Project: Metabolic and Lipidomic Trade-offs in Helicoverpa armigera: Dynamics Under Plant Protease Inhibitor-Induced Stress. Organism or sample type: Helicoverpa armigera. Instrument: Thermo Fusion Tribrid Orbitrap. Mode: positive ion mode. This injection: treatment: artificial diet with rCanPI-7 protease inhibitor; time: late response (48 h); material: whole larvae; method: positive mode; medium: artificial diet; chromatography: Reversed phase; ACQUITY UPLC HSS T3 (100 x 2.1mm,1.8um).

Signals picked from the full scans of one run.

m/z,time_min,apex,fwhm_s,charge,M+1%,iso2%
515.3099,2.95,1.2e5,13,-,-,-
642.3574,2.95,8.0e4,13,-,-,-
327.3346,2.95,7.4e4,13,-,-,-
540.3731,2.95,7.2e4,13,-,-,-
658.5055,2.95,7.1e4,22,-,-,-
494.0658,2.95,6.8e4,15,-,-,-
400.3757,2.98,9.6e5,22,-,-,-
765.9829,2.98,8.1e5,11,2,75,-
586.3053,2.98,7.9e5,17,1,28,9
496.3647,2.98,5.1e5,16,-,-,-
1017.5829,2.98,3.7e5,16,-,-,-
496.3705,2.98,3.1e5,13,-,-,-
313.2714,2.98,3.1e5,20,1,27,-
303.2144,2.98,2.7e5,16,-,-,-
799.9769,2.98,1.6e5,7,2,81,-
496.3826,2.98,1.5e5,15,-,-,-
580.2886,2.98,1.3e5,13,-,-,-
654.2923,2.98,1.3e5,17,-,-,-
993.5828,2.98,1.1e5,11,-,-,-
966.6005,2.98,1.1e5,11,-,-,-
602.2794,2.98,1.1e5,9,-,-,-
1003.6606,2.98,1.0e5,9,-,-,-
790.9854,2.98,8.3e4,11,-,-,-
496.2577,2.98,6.9e4,15,-,-,-
851.6795,3.01,2.9e5,9,1,57,-
753.4709,3.01,1.1e5,13,-,-,-
693.4710,3.01,1.0e5,9,-,-,-
1015.6137,3.01,8.7e4,11,-,-,-
527.3089,3.01,8.4e4,15,-,-,-
716.2618,3.01,7.4e4,9,-,-,-
445.2850,3.01,7.4e4,22,-,-,-
437.2633,3.01,6.9e4,9,-,-,-
978.6005,3.05,3.8e5,13,1,66,22
1000.5820,3.05,2.3e5,13,1,81,-
875.6792,3.05,1.2e5,9,-,-,-
709.4452,3.05,1.1e5,9,-,-,-
325.1962,3.05,1.1e5,13,-,-,-
414.3186,3.05,1.1e5,13,-,-,-
768.4525,3.05,8.5e4,13,2,103,-
335.1829,3.05,8.4e4,20,-,-,-
308.2279,3.05,7.4e4,11,-,-,-
576.2764,3.05,7.1e4,18,-,-,-
1024.5811,3.05,6.7e4,7,1,72,-
500.2966,3.08,9.9e5,17,1,38,-
1002.5985,3.08,2.0e5,15,1,71,-
372.3446,3.08,9.9e4,9,-,-,-
342.2614,3.08,9.8e4,9,-,-,-
518.8206,3.08,8.0e4,13,-,-,-
505.2523,3.11,3.8e5,11,1,30,-
521.2265,3.11,3.3e5,11,-,-,-
902.6149,3.11,2.8e5,7,1,50,-
528.3281,3.11,2.2e5,11,-,-,-
852.5312,3.11,1.6e5,9,-,-,-
370.2924,3.11,1.5e5,11,-,-,-
924.5966,3.11,1.5e5,7,1,77,-
868.5259,3.11,1.1e5,9,-,-,-
351.2479,3.11,1.0e5,7,-,-,-
399.3553,3.11,1.0e5,11,-,-,-
948.5966,3.11,9.6e4,11,-,-,-
347.2168,3.11,7.6e4,7,-,-,-
298.3447,3.11,6.8e4,11,-,-,-
828.5331,3.14,4.1e5,31,-,-,-
846.5436,3.14,3.8e5,27,1,54,-
614.4798,3.14,9.8e4,22,-,-,-
850.5150,3.14,9.1e4,9,-,-,-
507.2683,3.17,6.8e5,11,-,-,-
342.3705,3.17,5.5e5,13,-,-,-
592.3936,3.17,2.6e5,11,-,-,-
612.3208,3.20,1.1e6,7,-,-,-
830.5489,3.20,7.6e5,18,-,-,-
1063.6648,3.20,4.9e5,7,1,98,-
1021.6160,3.20,3.3e5,11,-,-,-
401.3789,3.20,2.7e5,26,-,-,-
1004.6107,3.20,2.4e5,18,-,-,-
999.6348,3.23,1.3e6,9,1,54,-
792.5004,3.23,7.9e5,7,-,-,-
928.6300,3.23,7.0e5,7,-,-,-
1052.6705,3.23,4.9e5,7,2,160,-
570.3805,3.23,4.6e5,11,2,86,-
801.9979,3.23,4.6e5,11,-,-,-
1081.6507,3.23,4.4e5,11,1,76,-
606.3044,3.23,3.5e5,20,-,-,-
328.3186,3.23,3.4e5,11,-,-,-
1054.6829,3.26,1.1e6,12,2,151,-
877.6948,3.26,4.3e5,14,1,48,-
690.4529,3.26,4.3e5,18,-,-,-
541.3240,3.26,4.1e5,12,-,-,-
496.3580,3.26,3.6e5,16,-,-,-
1056.1482,3.26,3.2e5,16,-,-,-
333.2975,3.26,1.6e5,32,-,-,-
518.8300,3.29,7.2e5,16,-,-,-
455.2938,3.29,6.2e5,14,-,-,-
525.9110,3.29,6.2e5,18,-,-,-
480.3224,3.32,6.3e5,10,-,-,-
523.3241,3.32,5.5e5,18,-,-,-
957.5870,3.32,2.4e5,14,-,-,-
975.6349,3.35,1.1e6,14,1,54,18
522.3950,3.35,9.0e5,16,-,-,-
462.2948,3.35,6.1e5,14,-,-,-
1044.6520,3.35,5.8e5,18,2,163,-
